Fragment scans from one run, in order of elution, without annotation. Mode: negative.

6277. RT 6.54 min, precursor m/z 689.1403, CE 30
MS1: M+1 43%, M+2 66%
strong (>30%): 388.9685 503.0543
medium (5-30%): 241.2190 253.2182 255.2341 389.9700 504.0571
weak (<5%): 267.2359 393.3146 521.0663

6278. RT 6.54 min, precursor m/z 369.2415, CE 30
strong (>30%): 168.9906 323.1551 323.3317 324.1642

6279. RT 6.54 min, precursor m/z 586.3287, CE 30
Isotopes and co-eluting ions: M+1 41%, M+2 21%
strong (>30%): 61.9886 419.0512
medium (5-30%): 151.8709 159.0855 213.9579 364.2711 461.0986

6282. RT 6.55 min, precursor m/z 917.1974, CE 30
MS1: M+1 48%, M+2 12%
strong (>30%): 116.9292 572.0998 612.1169 652.1320
medium (5-30%): 166.0734 465.0521 552.0948 571.1022 611.1102 896.2632

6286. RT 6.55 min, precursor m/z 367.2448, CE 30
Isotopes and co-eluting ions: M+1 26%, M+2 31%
strong (>30%): 55.9714 241.0995 310.3051 336.0042

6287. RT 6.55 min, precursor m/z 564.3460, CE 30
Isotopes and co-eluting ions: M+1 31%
strong (>30%): 564.3454
weak (<5%): 175.1169 242.8272 386.3367 413.7305 415.9673 465.2943

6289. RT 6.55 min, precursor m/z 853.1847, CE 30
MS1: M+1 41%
strong (>30%): 168.0438 283.2652 303.2334 795.6409
medium (5-30%): 194.1913 304.2389 508.3468 509.0915 529.1015 629.1329

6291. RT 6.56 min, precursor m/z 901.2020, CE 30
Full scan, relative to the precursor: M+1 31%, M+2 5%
strong (>30%): 495.0828 515.0894 535.0961 555.1014 575.1102 595.1149 615.1230 635.1276 655.1356 675.1387

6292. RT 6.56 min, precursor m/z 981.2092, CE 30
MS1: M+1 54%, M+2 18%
strong (>30%): 255.2344 595.0978 596.1115 615.1091 616.1039 635.1078 636.1166 656.1190 676.1263 735.1456

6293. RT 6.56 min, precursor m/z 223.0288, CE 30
strong (>30%): 223.0290
weak (<5%): 51.9388

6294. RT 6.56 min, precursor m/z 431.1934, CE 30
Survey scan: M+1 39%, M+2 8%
strong (>30%): 178.9121 431.1942
medium (5-30%): 90.0036 162.9172 177.9031 341.0769 403.8965 413.1858 428.7221
weak (<5%): 84.8946

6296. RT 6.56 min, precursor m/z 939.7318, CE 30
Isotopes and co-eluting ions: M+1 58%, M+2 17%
strong (>30%): 100.9339 116.9289
medium (5-30%): 101.9344 102.9332 111.1488 134.8954 279.2339 371.2158 400.1181

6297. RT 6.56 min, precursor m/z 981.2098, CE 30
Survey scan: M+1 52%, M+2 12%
strong (>30%): 616.1082 635.1090 636.1124 655.1270 656.1192 675.1254 676.1273 695.1348 696.1292 736.1411

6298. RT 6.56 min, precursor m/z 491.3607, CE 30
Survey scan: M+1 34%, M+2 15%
strong (>30%): 434.2665 435.2645
medium (5-30%): 347.0425 436.2671
weak (<5%): 295.0876 489.5278

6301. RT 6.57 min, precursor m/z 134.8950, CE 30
strong (>30%): 134.8951
weak (<5%): 134.0479 134.8686 134.9165 134.9222 134.9396

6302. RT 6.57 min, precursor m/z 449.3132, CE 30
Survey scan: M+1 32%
strong (>30%): 70.9571 71.0922 120.9006 246.1602 271.0330

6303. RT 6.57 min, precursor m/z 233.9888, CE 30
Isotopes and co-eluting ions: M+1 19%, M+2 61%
strong (>30%): 233.1553 233.9890
medium (5-30%): 234.1588
weak (<5%): 234.0193

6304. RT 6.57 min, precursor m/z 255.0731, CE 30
strong (>30%): 201.0471

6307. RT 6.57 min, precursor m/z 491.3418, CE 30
strong (>30%): 433.2647
medium (5-30%): 434.2658
weak (<5%): 287.0578 433.2044

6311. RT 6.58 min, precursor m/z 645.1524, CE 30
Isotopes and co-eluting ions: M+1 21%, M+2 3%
strong (>30%): 199.1708 399.0826 512.1699 513.1714 627.5218
medium (5-30%): 379.0778 409.2038 419.0906 479.1096 511.1681

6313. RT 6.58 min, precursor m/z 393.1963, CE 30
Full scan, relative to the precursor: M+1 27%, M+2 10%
strong (>30%): 393.1965
weak (<5%): 171.2240 218.0247 375.1859

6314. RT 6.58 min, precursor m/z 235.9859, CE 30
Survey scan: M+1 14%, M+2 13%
strong (>30%): 235.9859
weak (<5%): 54.9974 109.9730 199.9805

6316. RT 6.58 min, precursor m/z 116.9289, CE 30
strong (>30%): 116.9289
weak (<5%): 99.9261

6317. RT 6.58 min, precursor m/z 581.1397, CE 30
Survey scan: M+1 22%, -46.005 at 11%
strong (>30%): 74.9568 140.0741 535.1401 555.7403

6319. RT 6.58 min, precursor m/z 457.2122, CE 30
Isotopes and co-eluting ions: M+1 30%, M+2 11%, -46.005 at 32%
strong (>30%): 392.2379 393.1881 410.2479 411.2475
medium (5-30%): 124.8576 295.1291 394.1959

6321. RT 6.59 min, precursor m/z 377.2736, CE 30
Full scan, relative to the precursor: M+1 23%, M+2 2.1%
strong (>30%): 71.4010 203.6734

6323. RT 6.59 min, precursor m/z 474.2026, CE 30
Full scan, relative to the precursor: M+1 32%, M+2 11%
strong (>30%): 61.9886
medium (5-30%): 341.0744 342.0788 384.1241 431.1947
weak (<5%): 123.0632 471.1693

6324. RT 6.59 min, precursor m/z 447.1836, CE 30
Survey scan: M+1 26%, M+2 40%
strong (>30%): 269.0345 393.1971
medium (5-30%): 52.8950 322.9076 394.1974

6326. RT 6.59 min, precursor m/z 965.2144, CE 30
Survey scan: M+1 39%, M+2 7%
strong (>30%): 539.0883 559.0960 579.1021 599.1082 619.1146 639.1211 659.1279 679.1343 699.1417 719.1486

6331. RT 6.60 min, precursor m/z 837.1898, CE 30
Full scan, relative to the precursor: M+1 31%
strong (>30%): 241.2184 471.0818 491.0880 511.0956 531.1020 551.1082 571.1155 591.1215 611.1280 631.1335

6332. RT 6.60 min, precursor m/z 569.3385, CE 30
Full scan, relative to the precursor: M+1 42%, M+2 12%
strong (>30%): 391.2351
medium (5-30%): 392.2368
weak (<5%): 505.3210 523.3380

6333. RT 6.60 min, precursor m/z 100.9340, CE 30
strong (>30%): 100.9340
weak (<5%): 63.0324 73.0298

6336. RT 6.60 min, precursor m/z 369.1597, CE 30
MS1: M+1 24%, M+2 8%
strong (>30%): 168.9904 323.1550 323.3336
medium (5-30%): 92.0470 113.9178

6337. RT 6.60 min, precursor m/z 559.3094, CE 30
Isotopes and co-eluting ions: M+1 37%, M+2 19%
strong (>30%): 177.9346 226.2365 381.9753 391.2368 415.0151 559.3102

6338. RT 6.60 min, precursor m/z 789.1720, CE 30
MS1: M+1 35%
strong (>30%): 116.9294 152.9964 279.2343 281.2495 283.2644 417.0538
medium (5-30%): 83.9591 96.9722 282.2518 431.1933

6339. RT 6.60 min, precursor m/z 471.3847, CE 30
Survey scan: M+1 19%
strong (>30%): 471.3798
medium (5-30%): 61.9887
weak (<5%): 171.0036 453.1654

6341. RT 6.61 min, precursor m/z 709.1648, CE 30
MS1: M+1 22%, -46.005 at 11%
strong (>30%): 274.8822 388.9677 403.0769 423.0832 424.3544 443.0887 463.0958 523.1169 541.2529 583.2999

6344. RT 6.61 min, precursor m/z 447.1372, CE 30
strong (>30%): 269.0346
medium (5-30%): 91.5217 270.0372 393.1937

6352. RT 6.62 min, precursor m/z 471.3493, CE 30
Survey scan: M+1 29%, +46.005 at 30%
strong (>30%): 471.3431
weak (<5%): 61.9887 270.3138 335.3106

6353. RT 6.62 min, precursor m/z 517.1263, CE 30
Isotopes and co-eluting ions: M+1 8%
strong (>30%): 339.2346 340.2378 347.0159 383.1221 384.1239 385.1223 424.6551 470.2117 502.9507
medium (5-30%): 468.0443

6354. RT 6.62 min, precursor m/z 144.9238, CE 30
strong (>30%): 100.9339
medium (5-30%): 42.3186
weak (<5%): 52.5174

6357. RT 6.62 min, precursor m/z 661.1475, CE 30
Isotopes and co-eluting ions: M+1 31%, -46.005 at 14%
strong (>30%): 511.1680 529.1819
medium (5-30%): 94.9654 101.9270 241.2181 255.2346 512.1766 625.2476

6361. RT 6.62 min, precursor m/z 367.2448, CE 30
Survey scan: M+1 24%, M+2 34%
strong (>30%): 62.8990 66.0338

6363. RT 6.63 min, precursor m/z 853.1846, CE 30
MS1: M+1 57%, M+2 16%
strong (>30%): 182.2128 281.2516 289.5262 521.0726

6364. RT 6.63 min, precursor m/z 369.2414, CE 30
strong (>30%): 168.9901 200.9612 323.1557 335.9293

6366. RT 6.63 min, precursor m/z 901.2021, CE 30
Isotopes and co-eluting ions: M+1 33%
strong (>30%): 515.0894 535.0952 555.1027 575.1091 595.1154 615.1214 635.1273 655.1354 675.1416 695.1472

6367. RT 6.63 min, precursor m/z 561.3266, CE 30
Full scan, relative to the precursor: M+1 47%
strong (>30%): 273.0777 561.3239
medium (5-30%): 245.0822 274.0846 383.1199 384.1233
weak (<5%): 161.0453 391.2365 506.2374 543.3108

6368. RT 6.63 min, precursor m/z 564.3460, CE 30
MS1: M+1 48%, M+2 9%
strong (>30%): 564.3452
medium (5-30%): 175.1163
weak (<5%): 62.9253 98.0294

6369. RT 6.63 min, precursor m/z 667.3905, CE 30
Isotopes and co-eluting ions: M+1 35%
strong (>30%): 667.3903
weak (<5%): 74.1562 85.7584 91.3473 96.6936 136.6364 148.5775 196.7832 211.6712 310.9604

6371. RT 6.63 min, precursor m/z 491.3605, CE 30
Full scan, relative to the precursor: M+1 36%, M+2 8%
strong (>30%): 433.2643
medium (5-30%): 434.2653
weak (<5%): 175.1171 331.2724 423.2196 445.3524

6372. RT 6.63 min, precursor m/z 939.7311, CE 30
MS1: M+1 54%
strong (>30%): 153.1826 288.0233 426.8746 509.4147 588.9631 605.9313 774.2136

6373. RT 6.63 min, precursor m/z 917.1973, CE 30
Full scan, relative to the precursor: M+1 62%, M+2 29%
strong (>30%): 116.9289 571.1003 591.1011
medium (5-30%): 207.1570 287.1509 465.0405 505.0642 525.0734 565.0844 651.1193

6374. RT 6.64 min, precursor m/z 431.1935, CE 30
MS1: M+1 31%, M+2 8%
strong (>30%): 431.1943
medium (5-30%): 162.9167 177.9038 178.9121 341.0789 413.1827

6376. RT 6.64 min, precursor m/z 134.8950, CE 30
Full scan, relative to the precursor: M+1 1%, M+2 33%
strong (>30%): 134.8951
weak (<5%): 134.8688 134.9165 134.9223 134.9397

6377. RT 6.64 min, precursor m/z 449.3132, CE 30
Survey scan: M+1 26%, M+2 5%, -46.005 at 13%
strong (>30%): 67.0339 269.0356 271.0327 393.1959

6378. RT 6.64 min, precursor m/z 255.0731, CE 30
strong (>30%): 79.9770

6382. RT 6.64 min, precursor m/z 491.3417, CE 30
strong (>30%): 433.2643
medium (5-30%): 434.2675
weak (<5%): 433.2034 445.3572

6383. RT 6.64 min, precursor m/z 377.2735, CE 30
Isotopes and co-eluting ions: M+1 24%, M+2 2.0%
strong (>30%): 50.9803 60.5818 77.4588 154.1381

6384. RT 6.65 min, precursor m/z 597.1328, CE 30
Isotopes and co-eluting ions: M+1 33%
strong (>30%): 464.2763 506.3213 551.3093
medium (5-30%): 147.1327 148.9635 228.8066 338.8144 419.0555 419.2679 516.1601

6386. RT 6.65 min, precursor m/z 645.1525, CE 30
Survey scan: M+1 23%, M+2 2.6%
strong (>30%): 512.1705 513.1682 627.5222
medium (5-30%): 255.2343 359.0712 379.0780 399.0820 419.0875 479.1084 511.1678

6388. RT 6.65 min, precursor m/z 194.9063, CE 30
strong (>30%): 176.8955 194.9065
medium (5-30%): 142.8983 192.9201

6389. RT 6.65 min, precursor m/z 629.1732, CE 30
strong (>30%): 461.0985 583.2994
medium (5-30%): 425.2007 462.0999 477.2661 575.1880
weak (<5%): 273.0788 393.1997 461.0145 584.2994

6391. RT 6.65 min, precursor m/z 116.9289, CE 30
strong (>30%): 116.9289
weak (<5%): 99.9261

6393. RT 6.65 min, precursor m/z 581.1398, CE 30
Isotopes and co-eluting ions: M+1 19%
strong (>30%): 116.9298 337.7621 355.0819 358.1766 432.2095 535.1411

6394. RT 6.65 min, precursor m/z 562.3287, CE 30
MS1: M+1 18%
strong (>30%): 273.0774 274.0824 562.3253
medium (5-30%): 245.0829 275.0875 383.1199 384.1230 385.1201
weak (<5%): 246.0873 287.2371

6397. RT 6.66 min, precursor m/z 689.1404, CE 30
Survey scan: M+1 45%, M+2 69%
strong (>30%): 388.9683
medium (5-30%): 241.2181 253.2179 255.2346 389.9663 503.0557 504.0590
weak (<5%): 269.2499 388.9035 393.3158

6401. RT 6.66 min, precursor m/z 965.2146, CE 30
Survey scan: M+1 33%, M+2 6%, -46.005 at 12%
strong (>30%): 539.0881 559.0950 579.1022 599.1086 619.1145 639.1213 659.1271 679.1335 699.1405 719.1470

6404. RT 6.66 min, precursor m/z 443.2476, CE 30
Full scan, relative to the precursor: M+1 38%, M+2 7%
strong (>30%): 359.1548 427.2175
medium (5-30%): 167.0349 182.0588 219.0664 360.1567 428.2226 443.2410
weak (<5%): 96.0292 287.1303

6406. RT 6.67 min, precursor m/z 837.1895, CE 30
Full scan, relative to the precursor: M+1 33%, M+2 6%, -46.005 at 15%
strong (>30%): 241.2180 242.2213 471.0822 491.0891 511.0955 531.1023 551.1091 571.1137 611.1279 631.1352

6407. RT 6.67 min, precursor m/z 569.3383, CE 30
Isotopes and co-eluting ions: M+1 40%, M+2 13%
strong (>30%): 391.2353
medium (5-30%): 392.2371
weak (<5%): 505.3215 523.3362

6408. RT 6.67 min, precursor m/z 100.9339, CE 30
strong (>30%): 100.9340
weak (<5%): 53.9943 59.0141 59.9805 73.0297 81.9695

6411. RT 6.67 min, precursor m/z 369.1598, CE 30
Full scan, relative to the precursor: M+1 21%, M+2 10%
strong (>30%): 168.9898 323.1547 323.3343
medium (5-30%): 169.8071 222.9982

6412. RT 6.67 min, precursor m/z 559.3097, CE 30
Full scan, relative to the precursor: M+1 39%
strong (>30%): 88.0340 166.8194 190.0511 321.1566 391.2377 559.3095

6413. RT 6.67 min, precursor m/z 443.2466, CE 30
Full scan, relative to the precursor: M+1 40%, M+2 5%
strong (>30%): 359.1543 427.2170
medium (5-30%): 102.0569 182.0592 287.1300 360.1555 411.2222 428.2208 443.2469
weak (<5%): 167.0360

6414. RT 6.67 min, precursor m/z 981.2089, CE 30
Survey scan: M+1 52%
strong (>30%): 116.9294 255.2341 256.2377 279.2339 280.2379 595.1002 615.1068 635.1145 655.1213 695.1313

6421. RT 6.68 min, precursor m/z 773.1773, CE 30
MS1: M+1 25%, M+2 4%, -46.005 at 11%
strong (>30%): 281.2492 283.2650
medium (5-30%): 116.9289 196.8953 282.2526 309.2803 487.0955 507.1021 567.1217 640.9995

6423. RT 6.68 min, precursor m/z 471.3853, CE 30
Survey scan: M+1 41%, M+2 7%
strong (>30%): 61.9887 216.7749 342.3150 368.7466 453.1609
medium (5-30%): 375.6565

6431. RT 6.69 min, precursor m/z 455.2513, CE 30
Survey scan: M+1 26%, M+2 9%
strong (>30%): 391.2354 409.2460
medium (5-30%): 392.2375 410.2483

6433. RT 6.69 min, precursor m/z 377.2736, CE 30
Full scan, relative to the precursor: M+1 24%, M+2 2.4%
strong (>30%): 66.0731 359.7945 360.3405 363.1322

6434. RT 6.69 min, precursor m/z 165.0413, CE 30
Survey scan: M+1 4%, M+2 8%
strong (>30%): 149.0101 165.0413
weak (<5%): 74.9909 93.0019 150.0106

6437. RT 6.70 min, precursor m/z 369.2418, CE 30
strong (>30%): 168.9904 187.0498 293.8474 323.1542 323.3334

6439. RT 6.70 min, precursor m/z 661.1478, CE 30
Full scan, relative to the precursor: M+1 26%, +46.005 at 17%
strong (>30%): 255.2343 511.1709
medium (5-30%): 152.9972 227.2013 241.2181 269.2504 512.1729 529.1813

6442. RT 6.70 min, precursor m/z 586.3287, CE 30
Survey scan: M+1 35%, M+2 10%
strong (>30%): 61.9886 419.0515
medium (5-30%): 159.0854 255.2328 461.1004 533.1373 541.2460
weak (<5%): 99.8700 292.7460 557.5867

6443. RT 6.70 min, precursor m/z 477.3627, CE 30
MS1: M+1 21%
strong (>30%): 477.3669
weak (<5%): 53.0414 96.9606 110.0743 139.1291 274.0239 344.1052

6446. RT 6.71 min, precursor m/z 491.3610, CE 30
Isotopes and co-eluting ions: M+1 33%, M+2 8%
strong (>30%): 433.2646
medium (5-30%): 434.2666
weak (<5%): 175.1171 445.3545

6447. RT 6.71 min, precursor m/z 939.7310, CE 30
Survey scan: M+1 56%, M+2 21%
strong (>30%): 116.9292 610.3447 727.7797 869.5616

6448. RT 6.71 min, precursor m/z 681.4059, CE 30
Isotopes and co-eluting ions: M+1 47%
strong (>30%): 681.4062
weak (<5%): 163.1841 244.2309 265.2173 337.3471 383.3553 426.3972 438.3970 481.0537

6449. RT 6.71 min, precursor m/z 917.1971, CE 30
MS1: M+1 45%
strong (>30%): 116.9290
medium (5-30%): 311.7253 505.0623 571.1019

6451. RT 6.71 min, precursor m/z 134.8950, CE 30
strong (>30%): 134.8951
weak (<5%): 134.8685 134.9164 134.9222 134.9396

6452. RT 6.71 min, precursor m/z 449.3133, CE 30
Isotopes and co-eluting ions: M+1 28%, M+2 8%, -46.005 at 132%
strong (>30%): 131.0067 154.0111 271.0329 418.7726

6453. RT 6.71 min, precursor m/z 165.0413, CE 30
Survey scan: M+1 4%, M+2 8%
strong (>30%): 150.0101 151.0065
medium (5-30%): 149.0096
weak (<5%): 74.9914 76.9884 93.0017 132.8684

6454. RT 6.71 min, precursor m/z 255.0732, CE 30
strong (>30%): 80.7738

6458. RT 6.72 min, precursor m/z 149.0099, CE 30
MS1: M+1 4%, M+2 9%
strong (>30%): 149.0101
weak (<5%): 41.9987 74.9909 106.0051

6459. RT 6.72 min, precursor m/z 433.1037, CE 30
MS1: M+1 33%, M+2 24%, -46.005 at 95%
strong (>30%): 79.0860 91.0229

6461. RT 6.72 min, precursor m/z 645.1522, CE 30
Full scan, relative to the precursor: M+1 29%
strong (>30%): 627.5221
medium (5-30%): 152.9962 255.2334 391.2336 399.0828 409.1982 479.1091 511.1711 512.1705 513.1685

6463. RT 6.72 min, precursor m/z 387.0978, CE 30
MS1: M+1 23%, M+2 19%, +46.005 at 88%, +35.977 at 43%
strong (>30%): 69.9454 165.0409 244.0123 339.7675

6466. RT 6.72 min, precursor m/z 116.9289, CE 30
strong (>30%): 116.9289
weak (<5%): 99.9261

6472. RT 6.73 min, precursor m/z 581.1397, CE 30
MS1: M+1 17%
strong (>30%): 108.1462 152.9958 255.2333 279.2326 281.2477 400.2208 534.1411 535.1375

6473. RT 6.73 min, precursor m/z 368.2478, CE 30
strong (>30%): 132.9194 132.9320 168.9892 177.1879 323.1537

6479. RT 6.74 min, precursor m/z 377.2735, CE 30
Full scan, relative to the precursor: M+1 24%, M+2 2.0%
strong (>30%): 52.8589 56.5254 64.4400 64.8691 67.1435 94.4023 129.8725 146.9122 266.5319

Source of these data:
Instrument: Thermo Orbitrap Exploris 120
This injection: treatment: thermophilic isolate inoculated, 55 C for 48 hours; strain: isolate GR1; group: thermophile; method: negative ion mode; material: sterilized milk culture; chromatography: Reversed phase; ACQUITY UPLC HSS T3 (150 x 2.1mm,1.8um)
Project: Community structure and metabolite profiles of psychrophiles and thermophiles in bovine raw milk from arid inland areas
